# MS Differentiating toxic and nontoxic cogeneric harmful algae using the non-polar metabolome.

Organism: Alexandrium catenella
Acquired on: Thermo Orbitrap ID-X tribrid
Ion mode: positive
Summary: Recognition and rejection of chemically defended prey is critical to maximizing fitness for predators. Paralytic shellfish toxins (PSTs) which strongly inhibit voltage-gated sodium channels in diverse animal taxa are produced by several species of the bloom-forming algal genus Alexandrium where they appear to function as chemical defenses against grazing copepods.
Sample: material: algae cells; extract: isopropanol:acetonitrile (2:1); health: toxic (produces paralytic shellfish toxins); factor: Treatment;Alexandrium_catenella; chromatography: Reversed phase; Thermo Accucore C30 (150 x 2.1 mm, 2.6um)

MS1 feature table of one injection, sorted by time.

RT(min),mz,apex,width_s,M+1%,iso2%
4.60,649.515,1.9e6,6,48,8
4.60,636.577,7.3e5,6,45,-
4.60,906.702,6.6e5,7,54,15
4.60,625.552,5.8e5,5,36,-
4.61,610.184,2.6e6,4,32,25
4.61,694.573,2.6e6,5,45,11
4.61,774.609,2.0e6,4,50,16
4.61,736.620,1.5e6,5,59,12
4.61,671.497,1.1e6,6,44,-
4.61,750.636,7.8e5,5,53,11
4.61,667.598,7.2e5,4,35,-
4.61,339.289,6.8e5,4,28,-
4.61,1364.008,5.9e5,5,93,46
4.61,905.698,5.7e5,4,-,-
4.61,780.635,5.5e5,8,49,17
4.61,681.614,4.3e5,4,37,-
4.62,1129.685,3.9e6,5,72,27
4.62,754.619,2.6e6,4,47,15
4.62,656.525,2.2e6,5,47,-
4.62,593.525,1.6e6,5,43,7
4.62,638.583,1.2e6,5,38,8
4.62,615.507,1.0e6,5,44,10
4.63,680.630,6.5e5,5,48,-
4.63,1134.640,4.5e5,4,70,-
4.64,772.593,1.5e6,6,41,-
4.64,661.480,5.7e5,6,52,11
4.65,797.589,1.1e6,4,53,14
4.65,756.556,8.6e5,5,56,16
4.66,806.614,5.6e5,6,59,-
4.68,732.556,2.6e6,5,54,16
4.68,760.588,1.1e6,4,45,13
4.68,737.512,8.8e5,4,51,15
4.68,450.467,8.0e5,4,30,-
4.69,550.629,3.7e6,4,48,9
4.70,649.588,3.2e6,4,43,13
4.70,705.651,9.0e5,5,58,13
4.70,1232.782,4.9e5,4,69,34
4.71,1138.956,2.4e6,3,71,25
4.71,691.635,2.0e6,4,46,9
4.71,762.573,1.4e6,4,47,-
4.71,1230.035,1.1e6,4,84,29
4.71,1208.052,8.1e5,3,93,36
4.71,694.619,7.2e5,6,52,15
4.72,535.433,3.3e6,4,33,5
4.72,1047.877,2.7e6,4,67,26
4.72,1076.635,7.0e5,6,53,22
4.72,413.266,5.7e5,13,-,-
4.72,958.677,5.4e5,6,68,26
4.72,568.509,4.6e5,4,45,-
4.72,495.441,4.3e5,4,31,-
4.73,530.478,7.5e5,4,34,-
4.73,1028.755,6.4e5,7,76,30
4.73,1042.771,4.6e5,6,51,26
4.73,1057.001,4.5e5,4,82,33
4.73,986.708,4.4e5,7,78,24
4.74,556.605,5.9e5,2,-,-
4.75,987.904,9.9e5,3,65,29
4.75,843.755,8.8e5,5,61,19
4.76,788.588,1.3e6,5,40,14
4.76,780.576,5.3e5,6,37,-
4.76,511.531,4.3e5,3,40,-
4.77,498.536,3.3e6,4,35,5
4.77,497.515,8.9e5,5,37,-
4.78,475.460,2.1e6,5,38,7
4.78,993.053,1.1e6,4,63,20
4.78,526.567,1.0e6,4,34,-
4.78,880.666,8.2e5,6,69,21
4.78,814.604,6.7e5,4,46,-
4.78,1007.069,4.8e5,3,62,28
4.79,687.496,1.1e6,4,53,15
4.79,611.465,9.7e5,4,40,-
4.79,710.572,6.3e5,4,40,-
4.79,936.662,5.9e5,4,56,-
4.79,682.541,3.8e6,5,51,13
4.80,606.509,2.3e6,6,45,7
4.80,1203.029,1.2e6,2,95,28
4.80,837.553,8.6e5,4,50,-
4.80,1102.849,4.5e5,4,84,-
4.81,1583.144,1.4e6,2,97,79
4.81,806.591,8.7e5,5,42,-
4.81,566.598,7.7e5,4,45,-
4.81,580.614,5.2e5,7,-,-
4.82,1137.906,6.2e5,3,54,-
4.83,479.494,3.0e6,6,30,9
4.83,711.521,9.2e5,8,-,-
4.83,634.532,5.9e5,6,-,-
4.83,1273.911,5.3e5,4,72,-
4.83,607.391,4.8e5,6,-,-
4.83,1779.374,4.1e5,4,60,-
4.84,686.439,3.3e6,8,-,-
4.84,1141.940,1.7e6,4,78,28
4.84,792.606,9.7e5,7,-,-
4.84,1326.904,9.3e5,4,38,-
4.84,752.661,9.2e5,6,29,-
4.84,1384.974,5.9e5,4,62,69
4.84,694.496,4.8e5,7,49,-
4.85,1294.971,1.2e6,3,76,29
4.85,1040.682,7.7e5,5,81,-
4.85,906.682,4.9e5,4,-,-
4.85,1356.942,4.1e5,3,-,-
4.86,1398.990,2.3e6,5,101,39
4.86,721.507,9.6e5,7,-,-
4.86,173.448,7.9e5,3,-,-
4.86,706.496,7.6e5,6,-,-
4.86,1325.901,6.7e5,4,-,-
4.87,722.528,1.2e6,7,51,-
4.87,687.442,8.0e5,7,-,-
4.88,1369.938,1.1e6,5,-,-
4.88,1299.927,9.0e5,6,129,61
4.88,808.630,4.6e5,4,73,-
4.89,173.449,8.2e5,3,-,-
4.89,722.510,5.3e5,8,56,-
4.89,637.480,4.4e5,8,-,-
4.90,707.491,2.7e6,8,-,-
4.90,607.541,4.4e5,6,63,-
4.92,629.523,4.2e5,4,-,-
4.93,1162.870,1.0e6,5,74,31
4.93,964.666,6.9e5,14,69,26
4.95,984.692,6.7e5,4,66,26
4.95,1012.724,4.4e5,6,63,28
4.96,870.682,2.3e6,5,60,17
4.96,810.703,6.9e5,7,48,16
4.96,1054.771,6.6e5,5,70,27
4.96,1068.786,5.6e5,4,74,30
4.97,582.509,9.4e5,8,39,7
4.97,587.465,6.3e5,5,45,8
4.98,786.609,1.9e6,5,51,14
4.98,791.564,4.8e5,4,51,12
4.99,478.389,1.5e6,18,-,-
5.00,479.493,2.0e6,6,35,6
5.00,566.598,1.7e6,6,41,8
5.00,580.614,1.0e6,6,44,9
5.01,413.266,8.1e5,19,28,-
5.02,492.405,7.8e5,19,-,-
5.02,682.541,7.6e5,5,50,10
5.04,669.614,5.1e5,6,49,-
5.06,802.604,1.4e6,6,48,13
5.07,948.671,4.6e5,13,-,-
5.07,976.702,4.3e5,16,77,-
5.08,637.480,1.5e6,5,40,10
5.08,660.556,5.2e5,5,41,10
5.08,437.345,4.6e5,18,-,-
5.09,632.525,3.3e6,5,43,9
5.09,479.392,4.6e5,18,-,-
5.10,868.745,5.6e5,7,-,-
5.11,436.342,1.5e6,18,-,-
5.11,696.650,6.7e5,4,44,12
5.12,828.620,9.3e5,6,48,15
5.14,416.373,5.7e5,18,29,-
5.15,658.541,3.2e6,4,44,9
5.15,663.496,9.2e5,5,43,9
5.15,620.682,7.8e5,6,37,8
5.15,572.525,5.1e5,5,44,-
5.15,946.656,5.1e5,9,66,-
5.15,686.572,4.1e5,5,50,16
5.15,974.687,4.1e5,10,74,-
5.16,663.454,9.0e5,5,51,16
5.18,708.512,1.1e6,5,43,-
5.18,784.588,4.5e5,5,62,-
5.19,1139.809,9.9e5,3,74,22
5.20,926.786,4.5e5,7,66,20
5.20,954.739,4.0e5,6,49,19
5.21,1162.885,5.3e5,3,66,29
5.22,926.708,8.8e5,6,77,-
5.22,1134.854,6.2e5,5,85,-
5.24,624.640,1.8e6,6,39,-
5.24,582.593,1.1e6,4,42,-
5.25,638.656,1.6e6,4,40,13
5.25,1080.786,6.4e5,5,-,-
5.25,1068.669,5.8e5,4,92,44
5.26,537.535,3.1e6,4,30,7
5.26,1519.155,1.3e6,4,104,53
5.26,1010.708,1.1e6,4,81,36
5.26,1094.802,6.2e5,3,58,19
5.26,865.638,5.2e5,6,-,-
5.26,1812.356,5.0e5,3,132,67
5.26,971.636,4.6e5,14,-,-
5.26,1199.016,4.3e5,3,70,-
5.26,1196.764,4.2e5,5,-,-
5.27,636.556,1.4e6,5,44,12
5.27,629.454,6.4e5,5,35,-
5.27,313.274,6.2e5,4,17,-
5.27,977.600,6.2e5,4,78,33
5.27,335.258,5.1e5,6,-,-
5.27,173.449,4.2e5,4,-,-
5.27,1203.971,3.4e6,5,87,32
5.28,591.498,2.9e6,5,37,8
5.28,720.590,2.7e6,5,38,9
5.28,794.591,1.8e6,6,50,10
5.28,864.635,8.4e5,7,-,-
5.28,1056.807,7.0e5,5,66,-
5.28,1081.790,4.1e5,6,-,-
5.29,1815.212,2.5e6,4,133,99
5.29,573.488,2.0e6,5,41,-
5.29,799.605,2.0e6,4,48,16
5.29,391.284,1.5e6,6,-,-
5.29,1500.029,8.3e5,3,109,60
5.29,522.597,5.8e5,4,-,-
5.29,933.517,4.1e5,6,52,-
5.30,1837.194,8.2e5,3,149,86
5.30,894.529,7.7e5,5,34,-
5.30,1142.823,5.0e5,5,81,28
5.30,173.448,4.8e5,6,-,-
5.31,912.538,4.4e6,4,30,8
5.31,1522.011,2.5e6,4,109,76
5.31,954.595,1.2e6,5,82,25
5.31,1545.087,5.7e5,4,106,85
5.31,970.632,5.1e5,15,-,-
5.31,1841.052,4.8e5,4,107,58
5.31,1907.177,4.5e5,4,47,17
5.32,1010.658,4.1e6,5,78,24
5.32,1088.834,2.2e6,4,80,35
5.32,1818.068,2.2e6,4,128,-
5.32,532.440,9.4e5,4,34,-
5.32,982.627,5.0e5,6,50,-
5.32,984.829,4.1e5,7,68,-
5.33,560.471,5.8e5,4,-,-
5.34,639.496,6.2e5,5,50,-
5.34,1114.849,5.5e5,8,81,38
5.34,1548.027,5.5e5,3,99,63
5.35,1068.713,5.6e5,4,73,26
5.35,848.640,4.8e5,8,-,-
5.36,760.588,4.5e5,7,-,-
5.37,1572.027,6.5e5,3,125,79
5.38,623.503,5.7e5,2,-,-
5.38,1376.882,5.0e5,5,89,43
5.38,564.535,4.3e5,4,46,-
5.38,526.519,1.1e6,5,31,-
5.38,714.521,8.6e5,4,44,13
5.38,952.724,7.5e5,5,76,-
5.38,679.470,7.2e5,6,49,-
5.38,748.594,5.9e5,6,54,13
5.38,929.648,5.0e5,6,50,23
5.38,731.484,4.4e5,6,45,-
5.38,882.682,4.1e5,6,61,-
5.39,1304.003,3.1e6,5,92,49
5.39,924.693,1.0e6,6,66,16
5.39,994.771,5.9e5,6,66,28
5.39,757.638,4.3e5,5,37,-
5.41,313.274,2.6e6,6,23,-
5.41,947.514,1.6e6,6,79,19
5.41,1588.021,7.7e5,3,107,81
5.41,1015.638,5.0e5,4,-,-
5.41,1611.097,4.7e5,3,114,69
5.42,928.533,4.5e6,5,37,9
5.42,641.514,3.2e6,4,42,9
5.42,1566.039,1.5e6,3,108,63
5.42,1850.057,1.4e6,4,152,-
5.42,623.503,1.4e6,4,51,13
5.42,756.635,8.5e5,5,-,-
5.42,970.590,5.8e5,5,72,-
5.42,1299.047,5.5e5,4,117,34
5.42,881.543,5.1e5,4,80,-
5.43,907.522,4.8e6,4,-,-
5.43,800.625,4.1e6,4,47,13
5.43,1026.653,2.9e6,4,69,22
5.43,632.525,8.2e5,6,55,-
5.43,909.519,4.6e5,3,47,-
5.44,948.671,8.2e5,10,57,-
5.44,1325.063,5.7e5,3,98,-
5.44,992.698,4.6e5,7,84,-
5.44,385.274,4.5e5,8,-,-
5.44,1614.037,4.0e5,4,121,-
5.45,779.565,2.9e6,5,46,14
5.45,1330.018,2.2e6,5,90,50
5.45,848.640,7.9e5,7,62,24
5.45,923.554,5.6e5,4,58,-
5.45,173.449,5.5e5,4,-,-
5.46,667.530,3.2e6,4,40,10
5.46,339.289,2.0e6,6,19,-
5.46,846.624,9.7e5,8,51,-
5.46,1592.055,9.5e5,4,106,81
5.47,452.483,1.4e6,6,34,-
5.47,923.517,1.2e6,6,-,-
5.47,649.519,1.2e6,4,42,14
5.47,1070.823,5.5e5,7,62,-
5.47,1056.627,5.4e5,7,89,-
5.47,916.703,4.0e5,9,72,-
5.48,1356.034,2.4e6,4,96,45
5.48,1351.079,6.7e5,3,74,40
5.49,711.567,7.9e5,6,49,-
5.49,757.499,5.7e5,6,58,-
5.49,768.650,4.6e5,4,-,-
5.50,1012.724,1.0e6,4,60,23
5.50,705.486,9.6e5,6,55,-
5.50,886.677,4.5e5,4,53,-
5.50,810.603,4.2e6,4,58,16
5.50,918.682,9.0e5,7,60,16
5.50,1082.802,8.8e5,6,78,41
5.50,1281.961,6.1e5,4,82,45
5.50,1040.755,5.1e5,4,67,28
5.50,946.713,5.0e5,6,67,-
5.51,638.514,2.2e6,4,51,10
5.51,815.559,7.2e5,4,47,21
5.51,838.634,6.6e5,4,65,16
5.51,889.511,4.7e5,5,66,-
5.52,615.438,2.0e6,4,40,8
5.52,1096.818,5.5e5,5,82,35
5.52,197.081,5.1e5,4,-,-
5.53,980.755,1.6e6,4,69,21
5.53,910.677,1.3e6,5,63,-
5.53,938.708,1.0e6,5,58,20
5.54,994.771,1.1e6,5,63,24
5.54,851.568,5.7e5,4,60,25
5.55,915.632,4.0e5,5,67,16
5.61,436.342,1.5e6,42,29,-
5.61,416.373,5.5e5,42,29,-
5.62,1103.940,7.2e5,3,71,27
5.62,563.465,1.4e6,4,36,7
5.62,558.509,4.1e5,6,40,-
5.64,1129.956,1.8e6,3,76,32
5.65,527.570,5.4e5,8,26,-
5.65,872.790,5.4e5,7,-,-
5.66,930.679,9.8e5,4,62,21
5.66,824.661,5.8e5,4,54,-
5.66,567.498,5.1e5,2,40,-
5.66,808.608,4.5e5,6,57,-
5.67,549.488,2.8e6,4,40,7
5.67,1048.000,1.2e6,4,74,27
5.67,1069.982,8.3e5,6,-,-
5.67,657.468,8.0e5,6,43,16
5.67,612.556,7.1e5,4,41,-
5.67,285.242,5.0e5,4,-,-
5.67,902.687,4.4e5,4,68,-
5.68,569.617,3.3e6,6,23,-
5.68,1151.016,1.9e6,4,62,34
5.68,1094.729,6.7e5,4,74,29
5.68,339.289,5.7e5,4,26,-
5.68,605.454,4.7e5,5,44,-
5.69,871.786,9.6e5,7,-,-
5.69,879.600,8.3e5,5,59,14
5.69,925.569,5.6e5,4,85,-
5.69,1070.823,4.3e5,4,57,-
5.69,567.498,4.0e5,2,51,-
5.70,710.572,4.7e6,5,49,13
5.70,1064.707,2.3e6,4,64,29
5.70,1042.792,1.7e6,4,73,24
5.70,526.567,1.6e6,8,-,-
5.70,962.011,1.3e6,6,63,26
5.70,1134.854,1.3e6,4,72,32
5.70,1070.985,6.6e5,6,36,-
5.70,554.598,4.9e5,8,41,-
5.70,696.556,4.3e5,4,42,-
5.70,1018.713,4.0e5,10,78,47
5.71,507.525,2.6e6,4,31,8
5.71,503.491,7.4e5,8,40,-
5.71,1139.810,6.3e5,4,72,26
5.71,738.603,5.3e5,5,53,-
5.71,525.547,4.2e5,8,46,-
5.72,594.630,1.2e6,4,37,12
5.72,715.527,9.0e5,5,60,13
5.72,1114.849,6.4e5,4,90,37
5.72,665.533,4.2e5,5,44,-
5.73,608.645,8.2e5,4,49,-
5.73,665.512,7.4e5,3,38,-
5.73,988.724,6.9e5,4,76,20
5.73,1417.123,5.8e5,3,81,50
5.73,1330.018,5.3e5,3,103,54
5.73,1162.886,4.9e5,4,83,33
5.73,1072.817,4.8e5,5,78,27
5.73,634.541,4.6e5,6,36,-
5.73,660.556,2.3e6,4,41,12
5.73,936.621,1.7e6,5,65,22
5.73,788.625,1.4e6,4,49,13
5.73,950.637,1.0e6,4,69,21
5.73,1058.802,7.8e5,4,71,29
5.73,848.640,5.2e5,4,52,-
5.73,1016.755,4.5e5,5,78,-
5.74,766.577,1.7e6,7,50,17
5.74,907.522,9.7e5,6,69,20
5.76,1026.653,1.8e6,4,76,25
5.76,942.549,7.2e5,5,33,-
5.76,982.771,6.1e5,6,62,29
5.77,1040.669,1.4e6,6,68,28
5.77,814.641,1.3e6,5,45,10
5.77,938.541,8.3e5,5,-,-
5.77,961.530,7.2e5,5,78,25
5.77,912.693,4.5e5,5,48,-
5.78,771.533,5.1e5,6,49,-
5.78,794.609,5.0e5,7,54,-
5.79,691.527,4.3e5,5,57,-
5.80,1108.817,4.7e6,4,80,30
5.80,1122.833,3.1e6,5,78,29
5.80,1038.739,2.9e6,4,80,27
5.80,1066.770,2.3e6,5,91,32
5.80,686.572,1.6e6,4,45,-
5.80,1043.695,1.1e6,4,81,25
5.85,983.574,5.9e5,5,69,26
5.85,900.671,5.3e5,8,52,-
5.85,826.598,6.2e5,4,65,15
5.87,615.496,9.6e5,5,48,9
5.87,594.630,5.5e5,6,35,9
5.88,610.541,1.8e6,5,42,8
5.88,974.539,7.2e5,5,74,14
5.88,507.525,5.5e5,6,43,8
5.89,734.593,4.4e5,8,46,17
5.93,636.556,7.4e5,6,51,8
5.95,1056.807,4.2e5,6,62,27
5.98,972.786,7.0e5,4,60,20
5.98,916.724,4.6e5,4,76,20
